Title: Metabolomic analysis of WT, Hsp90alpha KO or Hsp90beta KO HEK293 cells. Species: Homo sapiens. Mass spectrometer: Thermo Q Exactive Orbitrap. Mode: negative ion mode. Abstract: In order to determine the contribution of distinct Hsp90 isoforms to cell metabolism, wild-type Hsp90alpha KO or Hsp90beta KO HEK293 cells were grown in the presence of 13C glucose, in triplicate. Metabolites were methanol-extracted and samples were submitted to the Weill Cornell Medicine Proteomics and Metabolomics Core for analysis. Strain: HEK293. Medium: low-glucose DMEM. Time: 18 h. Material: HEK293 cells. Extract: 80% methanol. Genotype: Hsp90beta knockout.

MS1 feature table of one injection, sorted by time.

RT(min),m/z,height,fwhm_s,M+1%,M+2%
7.80,111.009,9.7e4,6,-,-
7.80,92.058,9.1e4,12,-,-
7.80,208.523,8.5e4,13,-,-
7.80,307.035,7.7e4,10,-,-
7.80,186.992,6.5e4,24,-,-
7.80,185.076,6.3e4,9,-,-
7.80,283.068,6.2e4,14,-,-
7.80,188.967,6.0e4,9,-,-
7.80,217.012,5.6e4,9,-,-
7.80,356.965,5.5e4,20,-,-
7.80,392.048,5.4e4,8,-,-
7.80,198.384,5.1e4,8,-,-
7.80,523.020,4.8e4,9,-,-
7.80,220.022,4.7e4,9,-,-
7.80,193.062,3.9e4,13,-,-
7.83,264.057,2.3e5,15,-,-
7.83,146.082,1.3e5,13,-,-
7.83,83.431,1.3e5,12,-,-
7.83,740.991,9.8e4,8,-,-
7.83,219.465,8.9e4,9,-,-
7.83,98.531,8.6e4,12,-,-
7.83,86.160,8.0e4,19,-,-
7.83,257.978,6.7e4,6,-,-
7.83,208.528,6.5e4,9,-,-
7.83,395.042,6.4e4,10,-,-
7.83,95.199,6.0e4,10,-,-
7.83,80.830,6.0e4,14,-,-
7.83,267.067,5.5e4,14,-,-
7.83,130.061,5.3e4,8,-,-
7.83,148.980,4.7e4,17,-,-
7.83,75.980,2.6e4,8,-,-
7.85,187.042,1.7e5,10,-,-
7.85,234.046,1.5e5,23,-,-
7.85,190.052,1.4e5,10,-,-
7.85,71.014,8.1e4,17,-,-
7.85,219.450,8.0e4,6,-,-
7.85,286.051,7.9e4,13,-,-
7.85,359.027,7.8e4,19,-,-
7.85,346.059,7.5e4,15,-,-
7.85,297.108,7.0e4,27,-,-
7.85,93.039,6.8e4,14,-,-
7.85,208.514,5.3e4,8,-,-
7.85,233.034,5.1e4,20,-,-
7.85,447.034,5.0e4,13,-,-
7.85,126.998,4.9e4,17,-,-
7.87,250.024,2.1e5,23,-,-
7.87,329.017,1.3e5,23,-,-
7.87,741.044,1.0e5,8,-,-
7.87,162.023,7.8e4,16,-,-
7.87,316.049,7.7e4,20,-,-
7.87,332.027,6.8e4,19,-,-
7.87,257.970,5.1e4,8,-,-
7.87,340.987,5.0e4,6,-,-
7.87,387.026,4.2e4,20,-,-
7.87,202.030,4.2e4,11,-,-
7.89,253.030,1.0e5,22,-,-
7.89,219.455,1.0e5,6,-,-
7.89,89.033,9.3e4,13,-,-
7.89,132.027,8.7e4,10,-,-
7.89,208.519,8.3e4,13,-,-
7.89,89.031,7.1e4,13,-,-
7.89,188.964,5.9e4,8,-,-
7.89,198.380,4.8e4,12,-,-
7.89,345.015,3.6e4,14,-,-
7.89,117.929,3.3e4,22,-,-
7.91,89.047,1.2e5,8,-,-
7.91,263.012,7.2e4,38,-,-
7.91,90.031,6.4e4,6,-,-
7.91,232.037,4.9e4,20,-,-
7.91,174.025,4.8e4,8,-,-
7.91,89.036,4.7e4,13,-,-
7.91,174.002,4.3e4,8,-,-
7.91,89.006,3.6e4,27,-,-
7.91,204.004,3.5e4,6,-,-
7.91,301.981,3.4e4,20,-,-
7.93,149.056,2.5e5,14,-,-
7.93,305.023,1.0e5,63,-,-
7.93,130.061,7.4e4,16,-,-
7.93,228.049,5.4e4,13,-,-
7.93,174.030,4.0e4,12,-,-
7.93,157.012,4.0e4,33,-,-
7.93,89.043,3.3e4,13,-,-
7.93,328.984,2.9e4,19,-,-
7.95,340.086,7.2e4,9,-,-
7.95,107.800,3.8e4,5,-,-
7.95,203.030,2.9e4,9,-,-
7.95,185.093,2.8e4,18,-,-
7.97,116.063,1.3e5,5,-,-
7.97,356.064,7.3e4,10,-,-
7.97,288.094,5.8e4,9,-,-
7.97,119.039,4.4e4,32,-,-
7.97,229.083,3.7e4,9,-,-
7.97,174.077,3.7e4,14,-,-
7.97,171.041,3.4e4,11,-,-
7.97,194.021,3.0e4,30,-,-
7.99,258.083,1.8e5,15,19,-
7.99,228.085,8.3e4,9,-,-
7.99,134.895,8.1e4,19,-,-
7.99,156.066,8.1e4,4,-,-
7.99,72.550,3.6e4,5,-,-
